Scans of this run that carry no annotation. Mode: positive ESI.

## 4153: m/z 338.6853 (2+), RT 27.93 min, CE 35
321.2842:100 320.1521:80 315.2615:18 307.2156:20 306.2295:75 303.2179:30 268.3792:20 267.3367:27 251.9118:17 237.1627:17

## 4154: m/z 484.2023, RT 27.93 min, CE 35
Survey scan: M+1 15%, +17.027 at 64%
474.9944:23 466.7895:15 466.1289:88 430.4173:18 365.8840:20 355.0490:18 321.3987:26 305.9879:48 190.0588:100 144.0174:20

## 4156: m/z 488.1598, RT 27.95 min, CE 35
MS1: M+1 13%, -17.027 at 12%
424.7848:100 406.9451:61 406.3325:10 389.0101:35 341.1760:9 303.0543:9 277.0616:46 276.3333:8 249.0951:14 230.9629:44

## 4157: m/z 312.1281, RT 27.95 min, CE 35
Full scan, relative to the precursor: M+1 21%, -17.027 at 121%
294.8739:20 294.0443:6 277.0579:1 266.0862:2 248.9023:100 231.0892:4 144.9273:1

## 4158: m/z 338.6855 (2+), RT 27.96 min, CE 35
332.7358:24 329.9258:23 329.1263:22 321.3286:100 320.3217:60 307.1875:19 306.2924:71 293.1447:21 289.2325:18 250.1544:13

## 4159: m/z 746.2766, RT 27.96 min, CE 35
727.8194:3 710.5250:2 706.1966:3 568.6923:3 510.9184:3 482.4774:3 451.0105:2 322.2365:100 305.3113:5 234.1510:14

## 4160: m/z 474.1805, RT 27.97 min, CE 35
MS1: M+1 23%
456.5439:8 411.8886:87 410.9699:100 410.1950:14 393.9739:44 393.0230:32 375.9948:16 374.8836:13 357.0332:11 335.1473:9

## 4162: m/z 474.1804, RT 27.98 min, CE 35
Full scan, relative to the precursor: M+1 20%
456.2968:3 410.8942:100 410.2602:25 392.9017:57 374.9646:19 357.1390:3 308.1626:2 276.9731:3 248.8206:8 231.0238:11

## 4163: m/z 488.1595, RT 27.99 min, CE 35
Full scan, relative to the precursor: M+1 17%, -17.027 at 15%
424.8252:100 407.0567:64 406.4126:17 389.0373:37 341.2401:14 308.1412:12 302.9113:13 277.0117:46 248.9666:25 231.1246:38

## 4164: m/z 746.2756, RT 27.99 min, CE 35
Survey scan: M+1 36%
699.7101:2 613.8865:3 584.1491:6 566.5014:3 510.4249:4 449.1245:2 435.1833:3 322.3951:100 304.9450:5 234.1657:3

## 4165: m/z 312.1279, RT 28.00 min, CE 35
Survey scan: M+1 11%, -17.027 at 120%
294.9221:18 294.1451:9 277.1339:2 266.1279:2 248.9634:100 231.0973:4 145.0309:2

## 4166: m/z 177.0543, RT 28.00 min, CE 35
144.9647:100

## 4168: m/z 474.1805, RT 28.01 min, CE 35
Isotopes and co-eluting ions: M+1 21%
456.5414:7 410.9557:100 410.3386:23 393.0977:43 392.4234:12 374.9199:22 308.2184:7 276.9945:7 248.9250:6 230.8940:10

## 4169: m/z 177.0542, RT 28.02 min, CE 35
144.9626:100

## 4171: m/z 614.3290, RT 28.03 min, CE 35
601.9567:28 596.3816:61 595.6873:51 570.2557:50 557.0211:31 496.2549:100 494.9951:38 452.1516:45 437.8992:33 376.4451:42

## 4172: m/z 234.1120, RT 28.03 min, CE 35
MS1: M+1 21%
219.1141:2 216.1029:1 176.9770:100

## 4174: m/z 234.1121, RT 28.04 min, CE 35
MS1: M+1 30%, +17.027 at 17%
218.9398:2 176.9625:100 144.9753:1

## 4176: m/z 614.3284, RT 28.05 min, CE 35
604.9847:83 595.7563:100 524.1977:41 498.5746:52 495.8783:68 485.2332:66 437.1924:52 434.5179:34 409.3215:59 287.0234:38

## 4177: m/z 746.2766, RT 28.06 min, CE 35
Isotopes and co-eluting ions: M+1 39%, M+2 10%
732.1880:14 729.4187:10 643.4371:6 629.1982:6 511.2711:10 323.3395:84 322.2855:100 306.2978:7 305.2246:9 234.1539:18

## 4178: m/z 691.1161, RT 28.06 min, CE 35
681.3857:37 672.9678:21 646.0055:39 597.0000:34 566.3607:33 543.0804:26 541.2137:39 533.3848:18 513.4536:100 322.1210:37

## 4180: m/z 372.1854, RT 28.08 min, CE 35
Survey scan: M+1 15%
354.9483:52 354.3221:15 295.0773:100 294.3192:20 258.7814:32 222.8430:26 192.9206:8 162.9539:4 133.0023:2 115.0216:8

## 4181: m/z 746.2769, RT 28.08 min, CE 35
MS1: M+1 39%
615.0876:24 613.2972:5 581.6296:7 473.3923:9 460.0452:4 393.1064:5 323.1273:47 322.3691:100 306.1478:5 234.2008:9

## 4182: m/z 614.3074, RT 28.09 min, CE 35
604.6263:33 597.1151:27 596.2048:100 595.5899:58 591.3529:26 521.7944:32 498.4277:28 496.2094:40 451.2887:41 391.8704:34

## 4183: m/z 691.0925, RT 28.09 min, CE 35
673.3234:92 655.4455:70 647.1175:100 616.4933:98 615.1663:78 573.2640:98 557.5237:88 554.5452:86 541.2411:92 478.3395:83

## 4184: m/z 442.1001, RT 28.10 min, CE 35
431.1584:3 424.3001:8 423.3648:4 345.0815:2 324.1444:3 320.9893:3 307.0927:3 303.0621:2 280.0723:100 136.0756:4

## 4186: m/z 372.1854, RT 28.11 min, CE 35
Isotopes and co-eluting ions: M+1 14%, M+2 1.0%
354.9310:55 354.1224:15 294.9806:100 294.2324:13 258.9052:26 258.1694:7 223.0110:22 192.9031:7 162.9051:4 114.9044:7

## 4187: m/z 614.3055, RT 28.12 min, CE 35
596.4512:38 570.1104:30 557.8681:33 552.1011:35 517.4808:28 507.8792:61 498.4347:40 496.1465:100 495.0247:28 421.9801:38

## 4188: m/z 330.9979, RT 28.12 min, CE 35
314.1837:6 313.2072:13 312.3043:16 289.9510:100 255.0568:3 253.0358:8 244.8666:2 213.1710:2 168.1412:4 151.1400:2

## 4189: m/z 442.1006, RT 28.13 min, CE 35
424.3221:11 423.3210:3 396.0194:3 388.9781:3 381.2717:4 321.2153:4 279.9670:100 264.3230:3 231.1893:3 136.0686:6

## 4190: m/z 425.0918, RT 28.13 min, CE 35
407.2057:53 406.2524:16 389.1325:40 379.7856:37 378.9590:100 378.2364:23 310.3673:23 262.1441:27 261.0876:74 213.2001:53

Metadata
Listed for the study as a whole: Petroselinum crispum, blank sample
MS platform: LTQ-FT (Thermo Fisher Scientific)
Run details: treatment: cultivation shelf grown; tissue: root; organism: Petroselinum crispum; cultivar: Paramount
Dataset: LC-MS analysis of parsley
